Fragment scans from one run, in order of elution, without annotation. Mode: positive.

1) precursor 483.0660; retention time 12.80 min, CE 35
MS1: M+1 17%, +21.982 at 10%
mass_to_charge: [272.9122,334.9299]
intensity: [3,100]

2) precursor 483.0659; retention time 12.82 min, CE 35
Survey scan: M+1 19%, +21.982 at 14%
mass_to_charge: [272.9588,334.8923,336.0252]
intensity: [3,100,3]

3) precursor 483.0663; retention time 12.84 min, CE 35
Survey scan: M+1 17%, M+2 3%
mass_to_charge: [272.9819,334.9793,336.1196]
intensity: [3,100,4]

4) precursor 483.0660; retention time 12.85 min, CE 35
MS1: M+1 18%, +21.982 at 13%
mass_to_charge: [273.0079,334.9095,335.9141]
intensity: [3,100,4]

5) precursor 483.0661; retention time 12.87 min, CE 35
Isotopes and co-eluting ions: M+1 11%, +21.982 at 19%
mass_to_charge: [272.9438,334.9474]
intensity: [3,100]

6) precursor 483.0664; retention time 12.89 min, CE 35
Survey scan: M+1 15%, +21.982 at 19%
mass_to_charge: [272.9249,333.9661,334.9959,336.0897]
intensity: [3,5,100,3]

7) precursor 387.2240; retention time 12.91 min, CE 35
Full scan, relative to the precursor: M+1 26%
mass_to_charge: [134.0072,136.0162,137.0866,171.1148,172.1487,189.1377,190.1303,199.0912,200.2225,225.2381,232.2255,250.0743,251.0284,251.9783,270.2827,272.0792,284.2910,296.2195,325.2011,326.2381,327.1769,328.2869,329.2250,343.1899,344.2124,351.2685,369.1922,370.2549]
intensity: [4,10,6,2,14,45,5,23,2,3,2,8,9,7,5,4,8,4,10,2,2,9,3,100,18,3,51,14]

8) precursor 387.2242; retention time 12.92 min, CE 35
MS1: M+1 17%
mass_to_charge: [133.9827,136.0830,155.0781,156.1720,171.1225,172.0601,181.1170,189.1191,190.2101,199.0906,200.2487,246.2064,250.1057,251.0791,252.0888,270.1852,272.0871,284.1174,296.2554,325.2000,327.3064,328.2168,329.2463,343.2517,344.2711,351.2838,369.2473,370.3038]
intensity: [6,13,24,3,3,14,3,46,5,21,3,4,12,8,4,4,4,4,4,9,2,9,3,100,17,2,54,12]

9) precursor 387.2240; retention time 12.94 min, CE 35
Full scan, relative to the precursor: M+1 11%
mass_to_charge: [134.0959,136.0574,137.0927,155.0761,172.1555,189.0788,190.1297,199.0774,200.2061,246.2553,250.0714,251.0845,270.1236,272.1637,284.1561,296.1364,325.1157,328.2089,343.1631,344.2141,351.2214,369.2368,370.2315]
intensity: [3,8,3,24,13,49,4,19,2,3,6,6,5,3,5,5,10,9,100,17,2,55,9]

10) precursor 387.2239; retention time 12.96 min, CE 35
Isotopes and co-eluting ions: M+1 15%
mass_to_charge: [136.1494,155.0979,170.9145,172.0135,181.1035,189.1001,190.1078,199.1123,228.1550,250.1575,251.0959,252.1353,270.3007,272.1831,284.0937,296.1376,325.2492,328.2673,343.2366,344.2214,369.2945,370.2553]
intensity: [4,23,3,12,2,45,3,21,2,4,4,3,5,4,5,4,8,8,100,19,49,10]

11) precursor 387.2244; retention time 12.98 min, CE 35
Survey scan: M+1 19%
mass_to_charge: [155.0865,156.0093,171.0933,172.0139,189.1165,190.2219,199.1497,246.2047,251.0669,254.1733,267.1964,270.0851,271.9879,284.0549,296.1607,325.1836,326.2608,327.3964,328.2820,329.3997,343.2327,344.3180,351.2400,369.2357,370.2361]
intensity: [24,2,2,12,43,4,18,4,3,2,2,3,4,5,3,9,3,2,5,2,100,13,2,52,10]

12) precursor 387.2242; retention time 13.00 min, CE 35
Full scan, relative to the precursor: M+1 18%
mass_to_charge: [155.0714,172.1359,189.1022,190.1447,199.1040,246.2632,270.1473,272.0177,284.1761,296.1743,325.1405,327.2961,328.2064,343.2256,344.3090,351.1586,369.2213,370.2878]
intensity: [27,13,44,5,21,3,3,3,5,3,10,3,6,100,17,2,46,11]

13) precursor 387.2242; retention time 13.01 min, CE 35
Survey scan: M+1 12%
mass_to_charge: [136.0515,155.0393,156.1939,172.1604,181.1994,189.1471,190.0977,199.2130,200.2294,228.2515,246.1277,250.0228,270.2721,272.0939,284.2283,285.1885,296.2081,325.2986,326.2340,328.2401,343.2348,344.2644,351.1222,369.2486,370.2716]
intensity: [3,25,3,14,2,52,5,22,2,2,3,2,4,5,6,3,3,9,4,9,100,18,3,53,11]

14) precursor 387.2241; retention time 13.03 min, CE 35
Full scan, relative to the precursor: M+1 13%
mass_to_charge: [155.0287,172.2060,173.0494,181.1758,189.1066,190.1920,199.1619,200.1414,246.1851,270.2876,272.2101,284.1851,296.1545,325.2039,326.2839,328.1816,343.1844,344.1818,351.3189,369.2532,370.3756]
intensity: [26,10,2,3,42,4,20,3,3,4,4,6,4,10,3,9,100,17,3,54,9]

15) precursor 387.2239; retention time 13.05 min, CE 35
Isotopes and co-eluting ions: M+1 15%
mass_to_charge: [155.0376,171.0567,172.1632,181.1897,189.1072,190.1048,199.1039,246.3018,254.0162,270.2626,272.1941,284.1473,296.1824,314.1331,325.2446,326.1712,327.3940,328.3618,329.2886,340.0793,343.1902,344.2211,351.1559,369.2582,370.2232]
intensity: [25,2,13,2,47,4,22,3,2,3,3,5,4,2,10,2,3,7,3,3,100,16,4,54,13]

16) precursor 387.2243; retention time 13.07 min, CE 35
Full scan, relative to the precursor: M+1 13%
mass_to_charge: [136.1544,155.0450,156.1314,172.1797,189.1376,190.2010,199.0375,255.2139,270.2815,272.3370,284.1594,296.1983,325.1703,326.2567,327.1240,328.2176,329.2610,340.0680,343.2243,344.2296,351.0762,369.2421,370.2655]
intensity: [2,30,2,11,43,5,22,3,3,3,5,3,9,2,2,8,2,3,100,21,4,57,10]

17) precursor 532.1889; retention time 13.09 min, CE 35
mass_to_charge: [175.0181,211.1200,229.0743,255.0406,269.0044,270.9605,272.9241,286.8546,288.3209,304.7966,306.3783,307.0253,322.7509,324.6964,347.2073,364.7182,383.9700,400.0285,414.1368,446.3961,460.6593,478.8411,496.1639,496.8557,514.1660]
intensity: [22,10,7,16,4,5,2,7,2,4,7,65,15,22,4,100,5,3,3,8,12,5,21,5,6]

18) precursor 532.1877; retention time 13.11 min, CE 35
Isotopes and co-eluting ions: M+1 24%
mass_to_charge: [174.9428,211.1114,228.8820,255.0025,268.9870,270.9885,286.9189,288.8622,306.9146,314.6697,322.9540,324.6809,340.7816,346.6718,364.6945,382.8374,400.1360,414.7071,446.4726,447.0981,460.2382,460.8573,495.8206,513.8117,514.5369]
intensity: [17,9,3,12,6,3,8,4,66,7,12,15,2,2,100,6,3,2,5,2,3,5,7,3,6]

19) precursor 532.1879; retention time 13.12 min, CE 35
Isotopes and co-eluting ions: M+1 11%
mass_to_charge: [175.1143,211.1052,228.9865,255.1520,269.0240,270.9186,286.8782,288.7890,304.9080,306.8947,322.8240,324.6561,347.0396,364.7379,382.2520,382.8669,399.9186,400.8322,460.6812,478.7299,495.9794,496.8044,513.2433,514.3119]
intensity: [13,6,5,15,4,6,9,3,2,70,15,17,5,100,3,4,3,3,9,3,11,11,2,5]

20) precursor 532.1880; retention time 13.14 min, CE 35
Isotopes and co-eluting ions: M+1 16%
mass_to_charge: [174.9369,211.0554,228.8871,255.1491,269.0791,271.0547,273.1171,286.9319,288.9455,304.9083,306.8970,322.2381,322.9604,324.1621,324.8998,347.1249,364.2867,364.8947,382.6629,383.9072,412.9340,418.7045,494.8682,496.3486,514.0988,514.8150]
intensity: [24,9,7,21,4,5,2,13,3,5,100,3,28,3,19,4,33,97,10,2,3,4,2,35,3,3]

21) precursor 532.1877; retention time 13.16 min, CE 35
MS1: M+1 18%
mass_to_charge: [175.0609,211.0676,229.0519,255.0672,268.9287,270.9023,286.8064,304.8194,306.8410,314.0792,314.7877,322.9365,324.2825,324.8832,337.8889,346.9524,364.1409,364.8180,382.6603,384.0409,446.1635,446.8929,459.7474,460.8270,478.7755,495.9223,496.6643,514.3478]
intensity: [24,10,4,13,5,4,8,5,77,2,10,23,6,17,2,3,11,100,11,2,3,3,2,15,3,11,16,3]

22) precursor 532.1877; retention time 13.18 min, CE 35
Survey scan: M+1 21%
mass_to_charge: [174.8993,211.0697,229.0505,254.9656,268.9281,270.8520,286.8732,289.0091,304.9005,306.9133,314.7059,322.7937,324.7197,364.7344,460.4905,496.4366,513.4444,514.3291]
intensity: [18,8,6,14,4,4,8,3,3,67,6,15,20,100,15,20,2,4]

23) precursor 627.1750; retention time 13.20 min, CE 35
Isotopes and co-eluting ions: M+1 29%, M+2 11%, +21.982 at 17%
mass_to_charge: [369.0781,370.0903,480.1625,498.0151,499.1638,609.1120,610.1573]
intensity: [93,9,4,100,13,20,4]

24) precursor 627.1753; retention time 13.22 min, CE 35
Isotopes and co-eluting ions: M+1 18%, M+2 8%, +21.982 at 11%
mass_to_charge: [369.1216,370.0645,423.1099,480.1596,498.0980,499.1634,609.1218,610.1120]
intensity: [83,9,3,5,100,12,17,4]

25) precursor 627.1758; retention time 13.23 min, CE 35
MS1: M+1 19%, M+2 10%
mass_to_charge: [369.0791,370.0960,480.1011,498.1277,499.1310,609.1388,610.0764]
intensity: [89,11,7,100,13,19,5]

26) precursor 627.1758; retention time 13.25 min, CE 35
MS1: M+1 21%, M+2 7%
mass_to_charge: [369.0754,370.1565,480.1491,498.0989,499.1544,609.1650,610.1189]
intensity: [100,11,5,98,16,20,4]

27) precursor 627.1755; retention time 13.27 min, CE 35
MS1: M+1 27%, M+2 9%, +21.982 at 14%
mass_to_charge: [369.1743,370.2445,423.1549,480.1259,498.1269,499.1215,609.1875,610.2823]
intensity: [90,9,2,5,100,14,19,3]

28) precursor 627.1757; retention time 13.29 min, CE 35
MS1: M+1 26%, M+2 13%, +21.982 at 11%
mass_to_charge: [369.0739,370.0374,409.1677,480.1120,498.0858,499.0620,609.1355,610.2825]
intensity: [94,12,2,4,100,14,18,4]

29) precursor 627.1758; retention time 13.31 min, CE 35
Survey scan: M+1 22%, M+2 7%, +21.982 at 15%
mass_to_charge: [369.0540,370.0638,423.1418,480.1919,498.0610,499.1812,609.1412,610.3282]
intensity: [98,10,3,6,100,12,19,4]

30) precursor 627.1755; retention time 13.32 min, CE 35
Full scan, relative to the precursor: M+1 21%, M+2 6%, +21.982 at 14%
mass_to_charge: [369.0718,370.0261,480.0399,481.2254,498.1176,499.1779,609.1564,610.2654]
intensity: [99,13,6,2,100,15,22,3]

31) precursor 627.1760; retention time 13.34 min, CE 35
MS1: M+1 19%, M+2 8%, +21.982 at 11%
mass_to_charge: [369.1517,370.1669,480.2177,498.1229,499.0572,609.1303,610.1492]
intensity: [89,9,6,100,12,19,4]

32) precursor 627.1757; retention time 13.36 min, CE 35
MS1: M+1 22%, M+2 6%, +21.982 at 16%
mass_to_charge: [369.0780,370.1885,409.1756,480.1311,498.0424,499.1572,609.1470,610.1950]
intensity: [94,13,2,5,100,13,19,5]

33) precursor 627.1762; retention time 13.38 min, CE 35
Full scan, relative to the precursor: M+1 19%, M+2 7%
mass_to_charge: [369.1060,370.1160,480.1010,498.0867,499.1327,609.1363,610.2506]
intensity: [81,9,5,100,14,20,4]

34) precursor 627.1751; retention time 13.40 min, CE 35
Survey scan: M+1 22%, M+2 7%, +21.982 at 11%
mass_to_charge: [369.0936,370.1439,480.1072,498.0324,499.1810,609.0887,610.2091]
intensity: [92,10,4,100,10,17,4]

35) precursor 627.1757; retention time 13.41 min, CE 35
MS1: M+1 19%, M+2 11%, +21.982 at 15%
mass_to_charge: [369.0831,370.1524,422.9075,480.1123,498.1132,499.1707,609.1940,610.2307]
intensity: [87,11,2,5,100,14,16,4]

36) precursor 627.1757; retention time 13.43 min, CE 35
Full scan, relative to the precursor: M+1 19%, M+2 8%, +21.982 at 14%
mass_to_charge: [369.0883,370.1882,480.0721,498.0933,499.1775,609.1442,610.2656]
intensity: [90,10,5,100,11,17,4]

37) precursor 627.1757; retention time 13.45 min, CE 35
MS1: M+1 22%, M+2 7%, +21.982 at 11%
mass_to_charge: [369.0753,370.1051,423.1530,480.0364,498.1203,499.1151,609.1042,610.1741]
intensity: [99,12,2,5,100,12,22,4]

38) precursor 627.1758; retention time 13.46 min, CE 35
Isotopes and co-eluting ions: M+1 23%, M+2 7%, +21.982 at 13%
mass_to_charge: [369.1030,370.2351,409.0557,480.2375,498.0374,499.0883,609.1118,610.2109]
intensity: [84,10,3,6,100,15,15,3]

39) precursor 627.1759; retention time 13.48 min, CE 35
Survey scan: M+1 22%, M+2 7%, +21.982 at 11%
mass_to_charge: [369.0478,370.0899,480.1983,498.1078,499.1937,609.1616,610.2598]
intensity: [93,9,6,100,15,18,4]

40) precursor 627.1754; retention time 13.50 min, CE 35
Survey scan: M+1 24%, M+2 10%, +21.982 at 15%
mass_to_charge: [369.0931,370.1056,480.2302,498.0820,499.1117,609.1128,610.2047]
intensity: [96,11,5,100,14,18,4]

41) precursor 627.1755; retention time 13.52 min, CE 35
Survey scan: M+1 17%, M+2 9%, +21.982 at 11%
mass_to_charge: [369.1284,370.1621,480.1271,498.0925,499.0895,609.1229,610.1622]
intensity: [87,10,7,100,16,18,3]

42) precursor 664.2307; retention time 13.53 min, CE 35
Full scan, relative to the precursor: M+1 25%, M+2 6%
mass_to_charge: [211.0949,228.9969,254.9725,265.0885,269.0475,286.8237,306.9024,322.8846,324.7654,364.7899,392.0174,402.6761,418.8602,421.0284,436.7214,438.0852,438.6890,454.6877,460.0728,460.9385,495.8128,496.6656,518.0549,536.0199,592.6975,610.8882,628.5093,646.9800]
intensity: [16,12,16,33,5,8,33,13,5,100,9,11,7,10,6,8,33,21,4,14,9,26,5,46,8,5,33,21]

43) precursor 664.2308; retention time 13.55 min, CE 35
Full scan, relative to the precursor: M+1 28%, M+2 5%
mass_to_charge: [211.0262,228.9351,255.0183,264.8983,269.1949,270.9748,286.9642,306.8624,314.9409,323.0118,347.0466,364.2166,364.9498,392.0848,407.0642,420.9703,436.8109,438.7229,454.7546,460.8979,495.6653,496.4912,536.0565,592.4231,593.0978,628.1068,628.7902,647.0938]
intensity: [17,14,16,35,5,4,8,36,6,11,5,16,100,10,4,8,6,46,19,10,5,30,40,8,6,6,27,23]

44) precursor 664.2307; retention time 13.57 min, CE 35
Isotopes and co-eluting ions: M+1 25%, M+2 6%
mass_to_charge: [211.0673,228.9154,255.0582,265.0609,270.9958,287.0073,306.9294,314.7263,322.8260,324.8274,364.1857,364.7922,402.2402,402.9010,418.7104,421.0096,436.9250,438.1055,438.7310,454.7555,460.7190,495.7272,496.6670,536.1353,592.7604,627.8831,628.6296,647.1841]
intensity: [15,15,23,36,6,6,33,7,15,5,7,100,4,7,4,9,6,7,39,19,18,5,31,22,10,7,22,10]

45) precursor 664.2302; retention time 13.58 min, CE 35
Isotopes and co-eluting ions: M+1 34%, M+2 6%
mass_to_charge: [211.1110,228.9999,255.0547,264.9973,269.0508,286.9721,288.9875,306.9057,314.7789,322.7945,324.8477,364.3537,364.9810,392.1759,402.3630,402.9893,418.7417,421.2676,436.7792,446.6841,454.6994,496.0710,496.7949,536.1951,592.7216,610.5452,628.6805,647.1831]
intensity: [18,13,20,44,5,8,4,43,7,14,5,26,100,5,7,5,4,10,8,6,28,15,25,18,5,4,34,10]

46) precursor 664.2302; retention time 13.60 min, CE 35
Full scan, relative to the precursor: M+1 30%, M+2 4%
mass_to_charge: [211.0600,228.9131,255.0937,264.8649,269.0068,270.7394,273.0373,286.8892,307.0033,314.7301,322.8633,324.7270,364.7103,402.9498,418.8519,421.1437,438.0751,438.7843,446.6889,454.8279,460.7009,478.5827,495.8225,496.7311,536.0104,592.9635,628.6337,647.1160]
intensity: [14,9,19,36,4,4,6,7,40,4,14,7,100,6,4,5,9,35,5,16,12,4,10,26,11,6,26,8]

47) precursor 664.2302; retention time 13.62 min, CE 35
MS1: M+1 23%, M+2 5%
mass_to_charge: [211.0869,229.1432,255.0760,264.9851,269.0277,273.1308,286.9858,289.0345,307.0107,314.7663,322.8533,346.8405,364.8029,418.6667,421.0599,438.7434,446.7187,454.0377,454.7599,460.5063,496.1878,496.8010,536.2233,592.9272,610.7794,628.5686,646.5177,647.2563]
intensity: [10,5,12,26,4,3,4,4,30,5,12,3,100,4,7,34,3,3,13,15,17,11,9,7,4,27,3,3]

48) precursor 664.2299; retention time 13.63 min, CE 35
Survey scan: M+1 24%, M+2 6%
mass_to_charge: [211.1252,228.9602,255.1485,264.9075,269.0106,270.9647,286.9154,307.0169,314.8325,322.8736,364.7637,402.8763,421.2305,436.7127,438.0601,438.6779,446.6758,454.7207,460.3074,460.9651,478.0767,495.9166,536.1652,592.0725,592.8523,627.9289,628.5308,647.1284]
intensity: [16,10,17,34,6,4,6,36,5,18,100,10,5,7,6,30,3,15,7,8,4,6,4,4,7,8,22,3]

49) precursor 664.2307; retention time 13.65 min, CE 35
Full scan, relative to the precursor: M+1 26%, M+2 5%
mass_to_charge: [211.0275,228.8237,247.0594,255.0610,264.9137,268.9577,286.9489,306.9641,314.9240,322.9084,364.1795,364.7911,402.7872,418.8051,420.9547,437.0450,446.4945,454.8984,460.0808,460.8250,478.5113,495.9777,496.7641,536.1046,592.9602,610.8350,628.0434,628.6577]
intensity: [19,9,4,19,46,4,8,45,6,14,14,100,14,5,10,4,5,18,4,10,4,10,35,4,12,7,13,28]

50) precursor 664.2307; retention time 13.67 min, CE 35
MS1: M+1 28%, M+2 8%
mass_to_charge: [211.0829,228.9429,255.0364,264.9549,269.0244,270.7158,286.9868,306.3334,306.9364,322.8919,324.7947,364.7624,402.7486,404.7849,418.6904,421.0531,437.9238,438.7537,454.6697,460.0295,460.8677,478.9838,495.7410,496.7099,514.5873,592.7370,627.5211,628.6298]
intensity: [14,9,16,28,4,4,6,4,28,12,6,100,10,3,5,8,3,36,15,6,8,2,6,20,4,8,3,24]

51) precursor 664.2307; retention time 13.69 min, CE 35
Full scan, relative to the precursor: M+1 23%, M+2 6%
mass_to_charge: [211.1160,228.9638,255.0745,264.9579,269.0392,270.8436,286.9315,307.0361,314.7124,322.8259,324.7224,364.3306,364.9813,418.9149,420.9746,436.8727,438.0999,438.8086,454.6804,460.6759,495.7662,496.5058,514.3178,536.0049,592.0727,592.8356,627.9486,628.5840]
intensity: [15,11,18,41,6,7,10,36,7,17,5,32,100,5,8,6,4,38,19,14,4,36,3,4,4,7,4,31]

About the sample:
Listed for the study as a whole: Lotus japonicus, blank sample
Acquired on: LTQ-FT (Thermo Fisher Scientific)
Sample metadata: tissue: flower; organism: Lotus japonicus; ecotype: MG-20
Data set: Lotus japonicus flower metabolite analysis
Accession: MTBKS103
